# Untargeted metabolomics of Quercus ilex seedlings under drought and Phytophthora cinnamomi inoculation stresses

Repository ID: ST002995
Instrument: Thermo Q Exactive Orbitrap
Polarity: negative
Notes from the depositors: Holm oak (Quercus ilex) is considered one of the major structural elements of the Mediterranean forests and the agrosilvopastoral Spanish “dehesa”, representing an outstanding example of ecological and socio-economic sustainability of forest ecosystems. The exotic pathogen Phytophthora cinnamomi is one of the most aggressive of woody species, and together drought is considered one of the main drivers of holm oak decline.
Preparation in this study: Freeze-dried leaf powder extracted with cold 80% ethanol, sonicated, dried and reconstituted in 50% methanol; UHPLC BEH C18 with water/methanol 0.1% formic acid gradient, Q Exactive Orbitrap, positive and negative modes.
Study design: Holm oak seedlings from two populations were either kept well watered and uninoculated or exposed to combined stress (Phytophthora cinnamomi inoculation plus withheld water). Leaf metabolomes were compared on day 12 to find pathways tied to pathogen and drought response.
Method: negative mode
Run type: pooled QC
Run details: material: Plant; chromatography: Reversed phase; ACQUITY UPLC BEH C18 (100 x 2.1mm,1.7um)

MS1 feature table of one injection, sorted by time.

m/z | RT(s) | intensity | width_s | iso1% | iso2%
239.0224 | 30 | 9.0e5 | 2 | - | -
319.0834 | 30 | 8.6e5 | 2 | - | -
219.0506 | 30 | 7.5e6 | 8 | - | -
163.0245 | 30 | 7.1e6 | 3 | - | -
341.1081 | 30 | 6.8e6 | 4 | - | -
305.0680 | 30 | 6.6e6 | 2 | 19 | 17
165.0765 | 30 | 5.5e6 | 3 | - | -
295.0665 | 30 | 5.0e6 | 2 | - | -
193.0710 | 30 | 4.6e6 | 3 | - | -
348.0977 | 30 | 3.4e6 | 3 | - | -
159.0294 | 30 | 2.8e6 | 4 | - | -
211.0816 | 30 | 2.8e6 | 3 | - | -
175.0244 | 30 | 2.7e6 | 4 | - | -
235.0453 | 30 | 2.5e6 | 4 | - | -
331.0664 | 30 | 2.4e6 | 3 | - | -
174.0402 | 30 | 2.3e6 | 2 | - | -
246.0072 | 30 | 2.2e6 | 2 | - | -
473.1504 | 30 | 1.8e6 | 4 | - | -
251.0404 | 30 | 1.8e6 | 2 | - | -
209.0125 | 30 | 1.7e6 | 2 | - | -
144.0298 | 30 | 1.5e6 | 3 | - | -
422.0976 | 30 | 1.5e6 | 2 | - | -
265.0559 | 30 | 1.3e6 | 3 | - | -
395.0855 | 30 | 1.3e6 | 4 | - | -
192.3147 | 30 | 1.3e6 | 3 | - | -
263.0404 | 30 | 1.2e6 | 3 | - | -
782.0944 | 30 | 1.1e6 | 1 | - | -
157.0138 | 30 | 1.0e6 | 3 | - | -
404.0870 | 30 | 8.6e5 | 2 | - | -
321.0627 | 31 | 7.0e6 | 2 | 9 | -
355.0300 | 31 | 5.9e6 | 2 | 15 | -
513.1447 | 31 | 4.5e6 | 4 | - | -
189.0036 | 31 | 3.6e6 | 2 | - | -
75.0085 | 31 | 3.6e6 | 7 | - | -
686.0634 | 31 | 3.0e6 | 3 | 70 | -
281.0872 | 31 | 2.9e6 | 3 | - | -
441.0332 | 31 | 2.0e6 | 3 | - | -
326.0804 | 31 | 1.7e6 | 4 | - | -
523.1292 | 31 | 1.6e6 | 2 | - | -
259.0567 | 31 | 1.2e6 | 2 | - | -
865.1968 | 31 | 1.1e6 | 2 | - | -
365.1079 | 31 | 1.0e6 | 1 | - | -
337.0940 | 31 | 9.6e5 | 2 | - | -
643.1707 | 31 | 9.3e5 | 3 | - | -
933.0614 | 31 | 7.6e5 | 2 | - | -
170.9931 | 31 | 3.8e6 | 3 | - | -
85.0291 | 31 | 3.7e6 | 3 | - | -
783.0668 | 31 | 3.3e6 | 2 | 43 | -
232.0456 | 31 | 2.7e6 | 2 | - | -
127.0034 | 31 | 2.5e6 | 6 | - | -
645.1874 | 31 | 2.0e6 | 2 | - | -
320.0661 | 31 | 1.7e6 | 2 | - | -
579.0287 | 31 | 1.6e6 | 3 | - | -
72.9928 | 31 | 1.6e6 | 4 | - | -
141.0191 | 31 | 1.4e6 | 8 | - | -
343.0663 | 31 | 1.3e6 | 2 | - | -
145.0139 | 31 | 9.9e5 | 5 | - | -
815.0927 | 31 | 8.1e5 | 2 | - | -
452.9968 | 31 | 7.9e5 | 2 | - | -
82.9540 | 31 | 7.3e6 | 2 | - | -
91.0035 | 31 | 5.3e6 | 2 | - | -
100.9334 | 31 | 1.5e6 | 4 | - | -
181.0174 | 31 | 8.2e5 | 3 | - | -
647.2030 | 32 | 4.1e6 | 3 | 29 | -
117.0191 | 32 | 2.8e6 | 5 | - | -
602.0617 | 32 | 2.2e6 | 2 | - | -
188.0559 | 32 | 1.8e6 | 3 | - | -
219.0143 | 32 | 1.6e6 | 8 | - | -
139.0034 | 32 | 1.4e6 | 12 | - | -
98.9641 | 32 | 1.3e6 | 5 | - | -
300.9866 | 32 | 7.7e5 | 3 | - | -
111.0085 | 32 | 7.5e6 | 2 | 7 | -
290.9810 | 32 | 5.8e6 | 6 | 12 | -
419.0480 | 32 | 2.9e6 | 4 | 27 | -
436.0301 | 32 | 2.4e6 | 3 | 21 | -
429.0328 | 32 | 1.7e6 | 4 | - | -
238.9933 | 32 | 9.0e5 | 3 | - | -
247.0263 | 32 | 8.4e5 | 3 | - | -
98.9557 | 32 | 7.0e6 | 7 | - | -
448.0307 | 32 | 5.6e6 | 3 | 28 | -
481.0956 | 32 | 3.6e6 | 5 | - | -
303.0021 | 32 | 3.1e6 | 5 | - | -
321.0128 | 32 | 2.8e6 | 4 | - | -
318.9970 | 32 | 1.3e6 | 3 | - | -
304.9814 | 32 | 1.2e6 | 4 | - | -
745.1725 | 32 | 1.0e6 | 3 | - | -
435.1247 | 32 | 9.3e5 | 3 | - | -
228.9805 | 32 | 8.1e5 | 5 | - | -
158.0455 | 32 | 8.0e5 | 3 | - | -
405.1005 | 33 | 4.3e6 | 3 | 22 | -
602.5629 | 33 | 1.2e6 | 4 | - | -
349.0436 | 33 | 1.2e6 | 2 | - | -
133.0091 | 33 | 4.1e6 | 4 | - | -
443.1397 | 33 | 2.4e6 | 3 | 22 | -
217.0349 | 33 | 2.4e6 | 5 | - | -
103.0035 | 33 | 2.3e6 | 5 | - | -
403.0329 | 33 | 2.0e6 | 4 | - | -
327.0351 | 33 | 1.4e6 | 2 | - | -
497.1294 | 33 | 1.2e6 | 3 | - | -
216.0507 | 33 | 1.5e6 | 2 | - | -
132.2926 | 33 | 1.2e6 | 4 | - | -
133.7401 | 33 | 1.1e6 | 3 | - | -
222.9775 | 33 | 1.0e6 | 4 | - | -
116.9283 | 33 | 5.2e6 | 3 | - | -
288.9869 | 33 | 5.0e6 | 3 | - | -
311.0049 | 33 | 4.2e6 | 3 | - | -
389.9889 | 33 | 2.8e6 | 4 | - | -
405.0642 | 33 | 7.4e5 | 3 | - | -
194.9365 | 34 | 5.3e6 | 4 | - | -
194.9270 | 34 | 3.3e6 | 4 | - | -
112.9811 | 34 | 1.6e6 | 3 | - | -
230.9817 | 34 | 1.1e6 | 5 | - | -
215.0095 | 34 | 4.2e6 | 33 | - | -
347.0589 | 34 | 4.2e6 | 4 | 14 | -
216.9089 | 34 | 1.9e6 | 3 | - | -
435.9938 | 34 | 1.6e6 | 3 | - | -
216.9184 | 34 | 1.2e6 | 6 | - | -
310.9685 | 34 | 1.1e6 | 4 | - | -
387.0092 | 34 | 8.4e5 | 3 | - | -
259.0430 | 34 | 2.1e6 | 4 | 12 | -
311.0144 | 35 | 1.9e6 | 4 | - | -
377.9884 | 35 | 1.5e6 | 4 | - | -
230.9906 | 35 | 5.6e6 | 8 | - | -
78.9589 | 35 | 4.5e6 | 9 | - | -
439.0870 | 35 | 9.9e5 | 7 | - | -
314.8953 | 35 | 8.0e5 | 5 | - | -
91.0035 | 35 | 7.8e6 | 6 | - | -
274.0248 | 35 | 3.9e6 | 9 | 12 | 36
291.0526 | 35 | 3.5e6 | 7 | - | -
252.9631 | 35 | 2.6e6 | 6 | - | -
112.9814 | 35 | 1.7e6 | 4 | - | -
247.0216 | 35 | 1.4e6 | 6 | - | -
350.9492 | 35 | 9.6e5 | 6 | - | -
290.0560 | 36 | 1.0e6 | 8 | - | -
347.0225 | 36 | 9.6e5 | 7 | - | -
335.9779 | 36 | 7.6e5 | 6 | - | -
101.0242 | 36 | 3.2e6 | 6 | - | -
333.0266 | 36 | 1.1e6 | 8 | 17 | -
292.9230 | 36 | 9.0e5 | 14 | - | -
113.5553 | 37 | 8.2e5 | 2 | - | -
112.4194 | 37 | 7.9e5 | 1 | - | -
112.9808 | 37 | 2.5e6 | 2 | - | -
133.0092 | 38 | 2.3e6 | 3 | - | -
133.0098 | 38 | 2.5e6 | 2 | - | -
351.0732 | 38 | 2.1e6 | 5 | 12 | -
71.0136 | 38 | 1.9e6 | 2 | - | -
232.9388 | 38 | 1.3e6 | 7 | - | -
319.9465 | 38 | 1.2e6 | 5 | - | -
283.9021 | 38 | 1.1e6 | 4 | - | -
289.0168 | 39 | 4.0e6 | 4 | 11 | -
307.0432 | 39 | 9.5e5 | 6 | - | -
322.0855 | 39 | 7.9e5 | 4 | - | -
252.9727 | 39 | 3.4e6 | 6 | - | -
210.9621 | 39 | 2.9e6 | 11 | - | -
331.9471 | 39 | 2.5e6 | 5 | - | -
231.9307 | 39 | 1.5e6 | 5 | - | -
201.0013 | 39 | 1.4e6 | 5 | - | -
321.0821 | 39 | 5.4e6 | 5 | - | -
419.0602 | 39 | 1.6e6 | 7 | - | -
451.0866 | 39 | 1.1e6 | 3 | - | -
353.1082 | 40 | 4.0e6 | 3 | 15 | -
173.0452 | 40 | 5.7e6 | 4 | 9 | -
271.0221 | 40 | 1.0e6 | 5 | - | -
112.9813 | 40 | 3.4e6 | 3 | 4 | -
112.9822 | 40 | 2.7e6 | 3 | 5 | -
175.0609 | 40 | 2.6e6 | 8 | 8 | -
103.0035 | 40 | 9.8e5 | 2 | - | -
248.9599 | 41 | 7.7e5 | 6 | - | -
112.9886 | 41 | 2.7e6 | 7 | - | -
281.0873 | 42 | 6.2e6 | 3 | 11 | 2
379.0641 | 42 | 9.8e5 | 3 | - | -
323.0976 | 42 | 8.4e5 | 5 | 16 | -
101.0242 | 42 | 1.6e6 | 25 | - | -
248.0397 | 43 | 1.5e6 | 3 | 9 | -
111.0086 | 43 | 2.5e6 | 2 | - | -
643.1718 | 43 | 9.3e5 | 4 | 26 | -
78.9589 | 43 | 4.6e6 | 4 | - | -
134.0470 | 43 | 2.6e6 | 3 | 6 | -
216.9280 | 44 | 2.9e6 | 11 | - | -
314.9048 | 44 | 9.3e5 | 15 | - | -
147.0296 | 44 | 2.1e6 | 2 | - | -
78.9589 | 45 | 4.8e6 | 1 | - | -
631.0567 | 45 | 7.8e5 | 4 | 28 | 15
295.0665 | 45 | 1.4e6 | 4 | 12 | -
132.8676 | 45 | 1.1e6 | 12 | - | -
227.0325 | 45 | 8.5e5 | 5 | - | -
127.0034 | 46 | 9.4e5 | 6 | - | -
147.0296 | 47 | 2.1e6 | 2 | - | -
181.0174 | 47 | 8.9e5 | 5 | - | -
89.0243 | 48 | 8.0e6 | 13 | - | -
113.9886 | 48 | 5.7e6 | 2 | - | -
261.0376 | 48 | 1.2e6 | 9 | - | -
297.1185 | 48 | 2.8e6 | 3 | 11 | -
395.0954 | 48 | 2.2e6 | 3 | 15 | -
333.0951 | 48 | 7.4e5 | 3 | - | -
343.1239 | 49 | 6.2e6 | 3 | 13 | -
111.0086 | 49 | 3.2e6 | 2 | - | -
337.0771 | 49 | 3.7e6 | 2 | 14 | 3
304.0781 | 49 | 3.3e6 | 2 | 14 | -
389.0356 | 49 | 1.0e6 | 4 | 16 | -
